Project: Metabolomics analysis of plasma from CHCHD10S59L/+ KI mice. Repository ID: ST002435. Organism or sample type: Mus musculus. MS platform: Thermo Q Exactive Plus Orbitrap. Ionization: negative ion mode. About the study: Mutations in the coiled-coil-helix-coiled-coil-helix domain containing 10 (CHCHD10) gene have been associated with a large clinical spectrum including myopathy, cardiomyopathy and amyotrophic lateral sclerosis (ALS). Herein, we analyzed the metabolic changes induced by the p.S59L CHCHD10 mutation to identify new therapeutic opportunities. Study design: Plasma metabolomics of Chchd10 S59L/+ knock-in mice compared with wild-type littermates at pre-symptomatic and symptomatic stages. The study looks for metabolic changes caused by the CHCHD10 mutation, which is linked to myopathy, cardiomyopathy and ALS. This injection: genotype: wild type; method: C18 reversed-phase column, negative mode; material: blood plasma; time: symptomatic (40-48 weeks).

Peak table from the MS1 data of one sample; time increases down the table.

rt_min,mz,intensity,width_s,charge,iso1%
10.95,308.123,2.7e5,2,-,-
10.95,267.133,2.1e5,4,-,-
10.96,446.139,6.0e5,4,1,17
10.96,507.342,5.6e5,3,1,28
10.96,229.018,3.2e5,9,-,-
10.96,575.329,2.1e5,2,-,-
10.96,371.105,2.5e5,4,-,-
10.96,508.110,2.0e5,3,-,-
10.97,440.122,3.6e5,3,1,27
10.97,278.153,2.8e5,3,-,-
10.97,226.145,2.3e5,3,-,-
10.97,250.076,2.0e5,11,-,-
10.97,342.102,7.3e5,4,1,20
10.97,449.277,4.1e5,8,1,27
10.97,267.144,3.7e5,43,-,-
10.97,309.133,2.4e5,4,-,-
10.97,121.064,2.1e5,8,-,-
10.98,369.229,1.2e6,20,-,-
10.98,287.150,7.9e5,4,-,-
10.98,242.140,3.4e5,2,-,-
10.98,437.217,2.9e5,19,1,25
10.98,219.103,2.1e5,4,-,-
10.98,514.127,2.0e5,4,-,-
10.99,266.152,9.8e5,62,-,-
10.99,269.011,3.9e5,9,-,-
10.99,319.167,3.4e5,4,-,-
11.00,207.102,3.3e5,4,1,20
11.01,613.320,2.8e5,9,-,-
11.01,244.155,2.0e5,4,-,-
11.01,191.107,2.0e5,4,-,-
11.02,211.134,1.1e6,4,1,14
11.02,257.176,5.9e5,3,1,14
11.02,303.172,1.1e6,3,1,17
11.02,253.145,1.1e6,4,1,15
11.02,634.301,5.0e5,5,1,43
11.02,209.154,4.8e5,3,-,-
11.03,321.133,2.4e5,4,-,-
11.04,323.148,6.1e5,3,1,14
11.04,294.185,3.3e5,3,-,-
11.05,182.118,6.9e5,3,1,13
11.05,395.256,5.6e5,4,-,-
11.05,290.198,5.2e5,4,1,16
11.05,345.229,4.5e5,4,1,21
11.05,262.145,2.7e5,3,-,-
11.05,460.194,2.3e5,2,-,-
11.05,282.044,2.1e5,3,-,-
11.05,367.261,2.0e5,2,-,-
11.05,640.350,2.0e5,6,1,42
11.05,358.133,2.0e5,4,-,-
11.05,392.206,8.4e5,6,-,-
11.05,136.112,5.8e5,3,1,10
11.05,84.989,3.7e5,12,-,-
11.05,305.217,2.7e5,3,-,-
11.05,299.187,2.4e5,5,-,-
11.06,250.106,3.9e5,3,1,17
11.06,318.094,2.3e5,3,-,-
11.06,209.118,4.2e5,3,-,-
11.06,122.096,2.6e5,4,-,-
11.06,391.175,3.0e5,3,-,-
11.06,594.306,2.4e5,5,1,46
11.07,353.234,2.3e5,5,-,-
11.07,233.118,2.1e5,5,-,-
11.08,293.188,2.8e5,3,-,-
11.08,292.123,2.2e5,12,-,-
11.09,612.316,7.3e5,10,-,-
11.09,278.107,2.8e5,12,-,-
11.09,399.203,7.5e5,3,1,20
11.09,210.150,2.4e5,4,-,-
11.10,431.229,5.2e5,6,1,23
11.10,367.224,2.3e5,3,1,19
11.10,349.202,5.4e5,4,1,22
11.10,255.160,2.4e5,5,1,16
11.11,144.922,1.2e6,13,-,-
11.11,592.290,2.4e5,4,1,33
11.11,223.134,5.9e5,5,-,-
11.11,327.172,2.3e5,3,1,30
11.13,409.271,7.5e5,3,1,24
11.13,636.316,4.1e5,7,1,33
11.13,250.106,3.4e5,3,-,-
11.13,495.218,2.0e5,4,-,-
11.13,136.112,4.3e5,3,-,-
11.13,225.113,4.1e5,3,-,-
11.13,285.171,2.5e5,5,-,-
11.14,191.107,4.3e5,5,-,-
11.14,327.182,3.5e5,6,-,-
11.14,343.213,2.4e5,21,-,-
11.15,429.177,2.6e5,2,-,-
11.15,331.250,2.1e5,3,-,-
11.15,353.034,2.7e5,7,-,-
11.15,387.102,2.6e5,3,-,-
11.15,319.114,7.9e5,3,1,15
11.15,173.118,7.8e5,9,-,-
11.15,328.222,6.3e5,4,-,-
11.15,395.206,5.2e5,8,1,25
11.15,381.085,2.0e5,3,-,-
11.16,171.102,2.6e5,8,-,-
11.16,313.098,2.6e5,4,-,-
11.16,411.076,2.1e5,8,-,-
11.16,357.204,1.9e5,4,-,-
11.16,282.133,2.0e5,3,-,-
11.17,628.348,9.9e5,14,1,31
11.17,323.148,5.9e5,4,1,17
11.17,484.220,3.4e5,3,1,23
11.17,640.327,3.0e5,3,1,56
11.17,373.141,2.3e5,3,-,-
11.17,365.210,1.9e5,9,1,25
11.17,527.179,1.9e5,9,-,-
11.17,696.335,1.9e5,12,-,-
11.17,554.382,4.3e5,4,1,31
11.17,287.187,2.9e5,4,-,-
11.17,533.197,2.7e5,9,1,32
11.17,370.233,2.5e5,13,-,-
11.18,465.209,7.6e5,9,1,24
11.18,459.192,2.3e5,6,-,-
11.18,522.355,4.0e5,4,1,36
11.19,100.932,3.5e5,1,-,-
11.19,352.213,2.5e5,3,-,-
11.19,270.208,2.2e5,3,-,-
11.20,118.926,2.8e5,1,-,-
11.21,331.192,8.1e5,3,1,21
11.21,258.171,3.6e5,3,-,-
11.21,199.043,5.7e5,10,-,-
11.22,483.217,9.3e5,3,-,-
11.22,255.122,8.2e5,3,1,17
11.22,323.187,6.0e5,5,-,-
11.22,118.926,3.7e5,2,-,-
11.22,387.242,5.2e5,4,1,23
11.22,351.266,3.4e5,3,1,22
11.22,465.259,2.4e5,2,1,26
11.22,323.109,2.2e5,3,-,-
11.23,257.176,3.8e5,4,-,-
11.23,452.277,4.7e5,6,1,25
11.23,342.229,2.5e5,5,-,-
11.24,118.926,3.4e5,2,-,-
11.24,393.229,2.5e5,4,1,25
11.24,329.177,2.8e5,3,-,-
11.24,387.193,6.0e5,10,1,29
11.25,372.240,8.4e5,10,1,23
11.25,410.222,3.9e5,2,1,23
11.25,333.169,3.1e5,5,1,23
11.25,373.202,2.3e5,5,-,-
11.25,353.198,6.3e5,3,1,25
11.25,259.192,5.3e5,4,1,12
11.25,239.165,1.9e5,4,-,-
11.26,399.203,5.5e5,4,1,27
11.26,268.156,5.0e5,5,1,16
11.26,488.238,4.3e5,4,1,29
11.26,183.102,2.2e5,3,-,-
11.26,393.240,1.1e6,5,1,22
11.26,185.118,8.4e5,10,-,-
11.26,213.149,7.5e5,4,1,13
11.26,376.188,3.1e5,3,-,-
11.27,354.229,5.7e5,4,1,27
11.27,118.926,3.3e5,1,-,-
11.28,117.918,8.9e5,33,-,-
11.28,211.134,8.2e5,4,1,15
11.28,309.208,3.6e5,8,1,20
11.28,223.134,2.6e5,6,-,-
11.28,207.139,3.3e5,5,-,-
11.29,351.141,2.4e5,3,-,-
11.29,352.213,2.3e5,3,-,-
11.29,283.153,6.6e5,3,1,16
11.29,227.129,7.6e5,4,1,12
11.29,253.145,5.0e5,9,-,-
11.29,289.203,4.0e5,3,1,22
11.29,363.218,3.4e5,4,1,22
11.29,118.926,3.2e5,6,-,-
11.29,237.150,2.8e5,5,-,-
11.29,270.172,2.0e5,4,-,-
11.30,295.109,3.0e5,3,1,24
11.30,443.156,3.6e5,4,1,28
11.30,199.133,3.3e5,3,-,-
11.30,638.332,2.6e5,6,-,-
11.31,339.193,4.4e5,7,-,-
11.32,195.139,1.3e6,3,1,14
11.32,307.117,8.4e5,3,1,18
11.33,251.129,2.5e5,3,-,-
11.33,375.104,2.0e5,3,-,-
11.33,409.271,4.5e5,3,1,26
11.34,388.271,7.2e5,15,-,-
11.34,228.160,5.3e5,4,1,15
11.34,190.928,4.6e5,61,-,-
11.34,338.234,2.9e5,7,-,-
11.35,405.151,8.6e5,3,-,-
11.35,307.203,3.7e5,3,1,16
11.35,473.139,2.8e5,3,-,-
11.36,399.134,2.3e5,3,-,-
11.36,393.190,2.2e5,4,1,19
11.36,374.255,6.4e5,12,-,-
11.36,187.133,3.6e5,6,-,-
11.37,331.192,3.6e5,3,-,-
11.37,316.156,8.6e5,5,1,25
11.37,497.139,5.0e5,3,1,21
11.37,393.102,3.2e5,2,-,-
11.37,342.229,2.9e5,4,-,-
11.37,377.197,2.7e5,3,1,21
11.37,326.206,2.7e5,3,-,-
11.38,351.218,9.5e5,6,-,-
11.38,220.146,6.9e5,3,1,12
11.38,341.197,3.9e5,5,1,22
